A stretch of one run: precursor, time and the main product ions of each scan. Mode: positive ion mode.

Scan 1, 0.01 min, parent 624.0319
masses <- c(477.988, 540.005, 622.029)
heights <- c(0.050, 0.114, 1.000)

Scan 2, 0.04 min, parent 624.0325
masses <- c(477.989, 540.005, 558.014, 622.028)
heights <- c(0.055, 0.112, 0.044, 1.000)

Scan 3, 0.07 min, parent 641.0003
masses <- c(105.986, 125.991, 129.020, 202.116, 208.957, 232.929, 268.021, 352.027, 373.852, 379.329, 380.023, 390.862, 398.969, 420.896, 453.978, 456.009, 464.829, 479.010, 494.045, 500.818, 512.767, 518.801, 524.839, 540.008, 545.914, 553.071, 557.193, 562.022, 564.792, 582.009, 598.945, 600.934, 602.016, 603.022, 620.047, 633.945)
heights <- c(0.139, 0.166, 0.196, 0.206, 0.172, 0.131, 0.137, 0.139, 0.147, 0.174, 0.158, 0.153, 0.137, 0.142, 0.166, 0.177, 0.158, 0.134, 0.137, 0.188, 0.156, 0.150, 0.150, 0.281, 0.166, 0.139, 0.137, 0.190, 0.150, 0.198, 0.139, 0.161, 1.000, 0.198, 0.169, 0.137)

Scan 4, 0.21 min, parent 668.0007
masses <- c(110.071, 195.041, 308.945, 339.805, 368.442, 395.974, 435.819, 441.316, 462.550, 463.346, 474.560, 508.441, 539.997, 557.995, 575.073, 592.068, 622.024, 622.169, 623.030)
heights <- c(0.045, 0.040, 0.041, 0.051, 0.040, 0.077, 0.042, 0.050, 0.044, 0.040, 0.043, 0.042, 0.107, 0.040, 0.040, 0.042, 1.000, 0.041, 0.263)

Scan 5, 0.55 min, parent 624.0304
masses <- c(477.988, 540.005, 558.014, 622.028)
heights <- c(0.051, 0.115, 0.045, 1.000)

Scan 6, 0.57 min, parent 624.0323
masses <- c(477.988, 540.005, 622.028)
heights <- c(0.054, 0.145, 1.000)

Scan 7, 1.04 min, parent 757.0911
masses <- c(136.071, 137.077, 250.101, 341.844, 391.015, 424.915, 478.030, 483.489, 491.217, 501.994, 522.643, 540.992, 567.191, 569.497, 591.699, 605.939, 611.576, 624.027, 626.296, 631.527, 642.200, 643.931, 644.007, 644.896, 645.010, 646.010, 673.907, 693.944, 695.728, 696.621, 711.948, 726.653, 731.903, 731.952, 738.937, 749.349)
heights <- c(0.174, 0.046, 0.048, 0.052, 0.075, 0.048, 0.049, 0.049, 0.054, 0.048, 0.055, 0.046, 0.063, 0.056, 0.064, 0.059, 0.050, 0.072, 0.072, 0.059, 0.055, 0.046, 1.000, 0.072, 0.164, 0.061, 0.069, 0.048, 0.064, 0.045, 0.052, 0.056, 0.059, 0.055, 0.049, 0.060)

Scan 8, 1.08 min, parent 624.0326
masses <- c(477.985, 540.004, 558.013, 622.028)
heights <- c(0.043, 0.135, 0.048, 1.000)

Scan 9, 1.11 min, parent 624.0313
masses <- c(477.988, 540.005, 558.014, 622.028)
heights <- c(0.051, 0.128, 0.042, 1.000)

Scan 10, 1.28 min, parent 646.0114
masses <- c(136.063, 169.099, 173.088, 202.179, 209.056, 221.098, 241.889, 250.939, 303.120, 327.079, 358.943, 361.110, 414.020, 433.694, 433.909, 437.104, 443.748, 453.998, 461.848, 464.851, 468.096, 474.699, 478.696, 484.137, 513.452, 523.221, 566.102, 582.046, 583.465, 586.738, 606.160, 607.195, 611.690, 612.823, 622.019, 644.009)
heights <- c(0.086, 0.071, 0.071, 0.080, 0.085, 0.062, 0.070, 0.094, 0.065, 0.064, 0.065, 0.080, 0.090, 0.091, 0.064, 0.085, 0.077, 0.093, 0.067, 0.086, 0.099, 0.100, 0.076, 0.071, 0.082, 0.079, 0.079, 0.088, 0.070, 0.064, 0.074, 0.093, 0.096, 0.096, 0.130, 1.000)

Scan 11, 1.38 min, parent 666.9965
masses <- c(125.995, 281.266, 294.236, 294.940, 468.027, 477.992, 514.476, 540.003, 541.022, 558.016, 583.210, 602.019, 622.027, 623.031)
heights <- c(0.044, 0.051, 0.040, 0.040, 0.040, 0.126, 0.042, 0.156, 0.047, 0.062, 0.045, 0.077, 1.000, 0.206)

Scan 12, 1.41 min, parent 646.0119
masses <- c(152.052, 178.064, 179.877, 189.015, 227.080, 285.874, 300.941, 311.359, 314.225, 337.191, 353.904, 363.880, 376.242, 376.976, 400.836, 415.868, 427.960, 447.083, 449.988, 460.971, 461.561, 462.442, 469.268, 502.922, 508.207, 534.245, 534.650, 551.826, 563.444, 584.407, 586.420, 594.632, 602.017, 627.139, 627.423, 644.008)
heights <- c(0.084, 0.097, 0.120, 0.093, 0.084, 0.110, 0.101, 0.118, 0.093, 0.086, 0.093, 0.093, 0.099, 0.112, 0.101, 0.101, 0.090, 0.080, 0.120, 0.112, 0.099, 0.112, 0.112, 0.112, 0.086, 0.135, 0.080, 0.088, 0.116, 0.140, 0.105, 0.099, 0.084, 0.097, 0.082, 1.000)

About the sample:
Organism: Homo sapiens
Mass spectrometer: maXis
Material: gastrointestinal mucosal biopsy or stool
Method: aqueous extract, maXis
Study: Human dataset
Tags: Human, Gastrointestinal tract
